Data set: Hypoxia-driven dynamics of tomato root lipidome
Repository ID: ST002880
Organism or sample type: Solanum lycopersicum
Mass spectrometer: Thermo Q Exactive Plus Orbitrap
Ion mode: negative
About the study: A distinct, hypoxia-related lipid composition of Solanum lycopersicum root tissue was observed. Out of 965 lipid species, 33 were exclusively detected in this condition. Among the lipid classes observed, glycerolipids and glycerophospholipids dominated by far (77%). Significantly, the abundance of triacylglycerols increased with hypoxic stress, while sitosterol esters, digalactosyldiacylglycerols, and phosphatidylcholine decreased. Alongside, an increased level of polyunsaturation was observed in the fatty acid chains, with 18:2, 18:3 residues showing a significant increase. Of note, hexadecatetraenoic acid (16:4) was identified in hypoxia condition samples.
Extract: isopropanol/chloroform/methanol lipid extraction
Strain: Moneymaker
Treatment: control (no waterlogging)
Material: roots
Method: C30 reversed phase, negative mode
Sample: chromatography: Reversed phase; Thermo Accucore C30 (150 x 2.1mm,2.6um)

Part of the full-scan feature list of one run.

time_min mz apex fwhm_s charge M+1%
11.11 526.4477 1.6e5 13 - -
11.11 213.9102 1.6e5 51 - -
11.11 115.9150 1.1e5 22 - -
11.11 127.0388 1.1e5 27 - -
11.11 594.4350 1.0e5 13 1 59
11.11 527.4521 9.3e4 13 - -
11.11 159.0388 8.6e4 21 - -
11.11 456.2186 8.4e4 11 - -
11.11 116.9237 8.2e4 35 - -
11.11 164.8944 7.4e4 55 - -
11.11 411.2211 6.7e4 8 - -
11.11 115.9405 6.5e4 54 - -
11.11 116.9677 6.0e4 45 - -
11.11 116.8868 5.8e4 8 - -
11.11 144.9781 5.7e4 16 - -
11.11 304.8987 5.6e4 32 - -
11.14 100.9245 4.3e5 6 - -
11.14 259.9007 2.4e5 34 - -
11.14 794.4961 2.0e5 11 1 46
11.14 194.0815 1.4e5 225 - -
11.14 101.9400 1.3e5 54 - -
11.14 158.9685 1.0e5 24 - -
11.14 640.4249 7.3e4 13 1 60
11.14 196.8538 5.2e4 40 - -
11.17 920.5956 4.5e5 14 1 52
11.17 841.5138 3.3e5 15 1 55
11.17 652.4564 1.9e5 11 1 46
11.17 112.9801 1.7e5 35 - -
11.17 112.9450 1.6e5 6 - -
11.17 623.4530 7.8e4 13 - -
11.17 842.5558 7.1e4 8 1 36
11.19 551.1988 1.3e5 43 1 32
11.19 792.5191 7.6e4 13 - -
11.19 725.5214 6.0e4 11 - -
11.22 776.5534 3.1e5 12 1 46
11.22 819.5020 2.4e5 6 1 46
11.27 892.5318 5.8e4 14 1 54
11.27 824.6109 5.7e4 12 - -
11.29 112.9977 6.7e4 4 - -
11.31 710.4767 1.8e5 18 - -
11.32 714.5083 4.9e4 12 1 70
11.34 824.6265 1.4e5 14 - -
11.35 973.4744 9.2e4 15 1 68
11.35 711.4799 7.8e4 19 1 23
11.37 823.7766 5.6e4 9 - -
11.38 814.5158 6.1e4 13 - -
11.40 764.5255 9.3e4 4 1 49
11.42 877.2156 3.8e5 6 1 67
11.43 239.0594 9.8e4 9 - -
11.43 127.0387 8.0e4 4 - -
11.43 112.9978 6.5e4 8 - -
11.45 933.5042 3.7e5 6 1 59
11.45 887.5138 2.9e5 14 1 56
11.47 145.9224 4.4e5 5 - -
11.49 127.0387 8.8e4 8 - -
11.52 789.5153 1.4e5 6 1 61
11.52 112.9456 1.4e5 9 - -
11.52 799.5329 6.9e4 8 - -
11.57 113.0229 2.2e5 18 - -
11.57 231.9313 2.1e5 67 - -
11.57 341.8573 1.2e5 11 - -
11.57 112.9875 1.1e5 20 - -
11.57 739.4561 1.0e5 14 1 46
11.57 115.9228 6.5e4 38 - -
11.57 908.4388 5.5e4 8 - -
11.60 258.9007 4.2e5 13 - -
11.60 200.8582 2.2e5 11 - -
11.60 782.4979 2.2e5 10 1 45
11.60 226.9781 1.7e5 10 - -
11.60 206.9721 1.0e5 16 - -
11.60 160.9344 9.5e4 10 - -
11.60 765.4726 8.8e4 6 1 56
11.60 303.8986 8.7e4 11 1 28
11.60 259.9006 8.3e4 11 - -
11.60 199.8504 8.0e4 14 - -
11.60 158.9811 7.2e4 10 - -
11.60 111.0074 6.2e4 74 - -
11.60 261.9141 5.2e4 16 - -
11.60 256.9062 5.0e4 11 - -
11.63 145.9301 2.5e5 20 - -
11.63 112.9798 1.7e5 14 - -
11.63 597.1886 1.4e5 11 1 40
11.63 112.9883 1.3e5 23 - -
11.63 551.1986 1.3e5 8 1 18
11.63 342.8549 1.3e5 11 - -
11.63 437.2055 1.0e5 11 1 31
11.63 145.9256 8.9e4 14 - -
11.63 213.9102 8.9e4 11 - -
11.63 158.9675 8.5e4 20 - -
11.63 146.9265 8.5e4 19 - -
11.63 115.9150 7.8e4 17 - -
11.63 112.9894 7.7e4 22 - -
11.63 180.9726 7.6e4 14 - -
11.63 118.9314 7.5e4 16 - -
11.63 217.8535 7.4e4 42 - -
11.63 115.9591 7.3e4 17 - -
11.63 340.8597 6.5e4 11 - -
11.63 600.4670 6.2e4 10 - -
11.63 201.8583 6.1e4 10 - -
11.63 407.1687 5.9e4 14 - -
11.65 819.5004 3.3e5 10 1 56
11.65 146.9224 2.8e5 26 - -
11.65 112.9810 1.6e5 16 - -
11.65 643.1785 1.5e5 11 1 52
11.65 765.5158 1.4e5 14 1 60
11.65 173.9253 1.2e5 17 - -
11.65 740.5244 1.0e5 13 1 49
11.65 583.1366 6.1e4 11 - -
11.68 812.5453 2.9e5 17 1 53
11.68 714.5081 5.1e4 14 - -
11.71 340.2363 2.8e5 51 - -
11.71 764.5245 7.9e4 11 - -
11.71 561.4195 7.5e4 14 - -
11.71 157.8999 5.4e4 32 - -
11.73 836.4175 1.2e5 13 - -
11.76 369.3374 2.1e5 13 1 28
11.76 791.5314 1.8e5 15 1 43
11.78 133.9223 2.9e5 7 - -
11.78 737.1535 5.1e4 13 - -
11.80 885.4220 1.3e5 16 1 64
11.80 112.9978 7.2e4 27 - -
11.80 884.4223 6.4e4 16 - -
11.82 837.4212 7.7e4 13 - -
11.82 735.8448 5.9e4 13 - -
11.86 151.9878 5.6e4 61 - -
11.90 731.4876 2.4e5 15 1 47
11.90 843.4121 1.1e5 15 1 65
11.90 371.2238 7.2e4 69 - -
11.90 479.3742 4.9e4 8 - -
11.92 829.5132 1.5e5 13 1 57
11.92 728.4872 9.0e4 9 1 35
11.92 294.1794 8.4e4 57 - -
11.95 383.2593 2.7e5 54 - -
11.95 866.4280 6.3e4 13 1 54
11.98 158.9674 9.8e4 9 - -
12.00 860.4712 8.8e4 18 1 64
12.00 813.4643 5.1e4 13 - -
12.00 933.5791 4.9e4 6 - -
12.00 116.9313 4.9e4 12 - -
12.03 384.2627 9.7e4 49 - -
12.03 762.5552 7.9e4 14 - -
12.06 754.5031 2.4e5 13 1 58
12.06 158.9813 1.2e5 27 - -
12.06 115.9233 9.7e4 26 - -
12.08 870.5254 1.6e5 16 1 81
12.08 483.1955 7.7e4 24 - -
12.08 427.3430 6.5e4 10 - -
12.11 748.5140 3.8e5 16 1 55
12.11 815.4605 1.1e5 14 1 79
12.11 812.4615 9.6e4 13 - -
12.11 830.4735 6.2e4 14 - -
12.14 858.4677 2.9e5 14 1 51
12.14 642.4771 6.4e4 14 - -
12.14 997.6098 5.0e4 14 1 47
12.16 117.9177 4.1e5 23 - -
12.16 158.9678 1.1e5 22 - -
12.16 167.0703 7.1e4 22 - -
12.19 130.9277 2.2e5 23 - -
12.19 118.9351 1.4e5 34 - -
12.19 112.9893 1.2e5 18 - -
12.19 146.9379 5.3e4 34 - -
12.19 176.9123 5.2e4 24 - -
12.22 597.1887 1.7e5 21 1 45
12.22 160.9173 1.4e5 21 - -
12.22 128.9273 1.3e5 32 - -
12.22 437.2057 1.2e5 19 - -
12.22 190.9205 6.7e4 19 - -
12.22 807.5030 5.3e4 13 - -
12.24 100.9245 3.5e5 35 1 9
12.24 134.9206 1.6e5 34 - -
12.24 115.9236 1.1e5 24 - -
12.24 583.1363 9.7e4 18 - -
12.24 158.9090 9.2e4 26 - -
12.24 115.9608 6.7e4 15 - -
12.24 204.8819 5.0e4 18 - -
12.27 142.9278 4.5e5 29 - -
12.27 117.9177 4.4e5 13 - -
12.27 643.1784 1.7e5 18 - -
12.27 112.9450 1.7e5 11 - -
12.27 795.5289 1.1e5 13 - -
12.27 115.8785 1.0e5 19 - -
12.27 407.1688 8.8e4 18 - -
12.27 187.8880 7.5e4 21 - -
12.27 135.8935 6.7e4 36 - -
12.27 340.8594 6.3e4 16 - -
12.27 134.9264 6.3e4 32 - -
12.27 144.8653 5.8e4 14 - -
12.27 116.8858 5.7e4 26 - -
12.27 115.9405 5.0e4 34 - -
12.30 114.9327 4.4e5 34 - -
12.30 796.5123 3.3e5 11 1 43
12.30 226.9781 2.9e5 16 - -
12.30 112.9799 1.8e5 21 - -
12.30 173.9253 1.7e5 21 - -
12.30 336.8557 1.1e5 13 - -
12.30 115.9150 1.0e5 29 - -
12.30 161.8929 7.2e4 16 - -
12.30 353.2123 6.8e4 24 - -
12.30 164.8944 6.8e4 18 - -
12.30 116.9235 6.4e4 13 - -
